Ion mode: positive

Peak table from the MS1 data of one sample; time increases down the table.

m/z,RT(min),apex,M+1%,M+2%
567.562,14.88,2.3e1,-,-
631.590,14.88,1.8e1,-,-
528.550,14.88,1.7e1,-,-
540.550,14.89,4.4e1,-,-
576.543,14.89,3.8e1,-,-
553.548,14.89,2.4e1,-,-
470.465,14.89,2.4e1,50,-
579.584,14.89,2.1e1,-,-
154.971,14.89,1.7e1,-,-
117.964,14.89,1.5e1,-,-
542.567,14.89,1.5e1,-,-
541.532,14.89,1.4e1,-,-
482.478,14.90,4.1e1,-,-
115.965,14.90,4.1e1,-,-
636.648,14.90,3.9e1,-,-
512.512,14.90,3.1e1,-,-
525.523,14.90,2.3e1,-,-
514.532,14.90,1.6e1,-,-
527.539,14.90,1.5e1,-,-
186.981,14.91,4.8e1,-,-
582.590,14.91,3.6e1,-,-
549.521,14.91,2.4e1,-,-
456.455,14.91,1.7e1,-,-
688.662,14.91,1.4e1,-,-
506.474,14.92,4.6e1,-,-
526.525,14.92,3.8e1,-,-
518.479,14.92,3.2e1,-,-
588.535,14.92,3.1e1,-,-
644.613,14.92,2.7e1,-,-
183.963,14.92,1.8e1,-,-
661.634,14.92,1.3e1,-,-
539.197,14.92,5.0e1,-,-
634.624,14.92,4.5e1,-,-
551.526,14.92,2.1e1,-,-
271.097,14.92,1.6e1,-,-
647.440,14.92,1.5e1,-,-
580.575,14.93,5.2e1,-,-
534.496,14.93,4.4e1,-,-
526.542,14.93,4.1e1,-,-
602.562,14.93,3.0e1,-,-
591.568,14.93,2.5e1,-,-
454.445,14.93,2.4e1,-,-
241.892,14.93,2.0e1,-,-
556.585,14.93,1.9e1,-,-
224.989,14.93,1.7e1,-,-
611.638,14.93,1.4e1,-,-
508.486,14.94,6.2e1,-,-
646.631,14.94,3.1e1,-,-
507.468,14.94,2.9e1,-,-
270.099,14.94,2.6e1,-,-
481.455,14.94,1.9e1,-,-
542.198,14.94,1.3e1,-,-
552.548,14.95,4.9e1,-,-
496.488,14.95,4.6e1,-,-
650.651,14.95,3.1e1,-,-
484.485,14.95,2.9e1,-,-
584.519,14.95,2.4e1,-,-
399.315,14.95,1.6e1,-,-
443.334,14.95,1.5e1,-,-
468.458,14.96,3.5e1,-,-
495.479,14.96,2.8e1,-,-
572.517,14.96,2.7e1,-,-
464.423,14.96,2.0e1,-,-
556.482,14.96,1.8e1,-,-
700.668,14.96,1.6e1,-,-
113.963,14.96,1.5e1,-,-
608.612,14.97,5.0e1,-,-
144.981,14.97,3.5e1,-,-
311.259,14.97,3.1e1,-,-
101.011,14.97,2.5e1,-,-
466.267,14.97,2.2e1,-,-
244.885,14.97,1.9e1,-,-
666.685,14.97,1.5e1,-,-
568.569,14.98,3.7e1,-,-
616.593,14.98,3.1e1,-,-
525.521,14.98,2.7e1,-,-
452.421,14.98,2.1e1,-,-
604.578,14.98,5.6e1,-,-
632.609,14.98,4.1e1,57,-
588.551,14.98,3.3e1,-,-
674.648,14.98,3.2e1,-,-
596.610,14.98,3.2e1,-,-
624.636,14.98,3.0e1,-,-
156.992,14.98,2.0e1,-,-
493.458,14.98,1.8e1,-,-
635.622,14.98,1.6e1,-,-
509.490,14.99,2.8e1,-,-
508.270,14.99,1.6e1,-,-
615.577,14.99,1.3e1,-,-
541.187,15.00,3.2e1,-,-
511.511,15.00,2.2e1,-,-
559.517,15.00,1.8e1,-,-
623.638,15.00,1.7e1,-,-
574.532,15.01,5.0e1,-,-
576.547,15.01,4.9e1,45,-
506.263,15.01,3.6e1,-,-
527.229,15.01,3.0e1,-,-
579.569,15.01,2.6e1,-,-
466.430,15.01,2.3e1,-,-
619.597,15.01,2.3e1,-,-
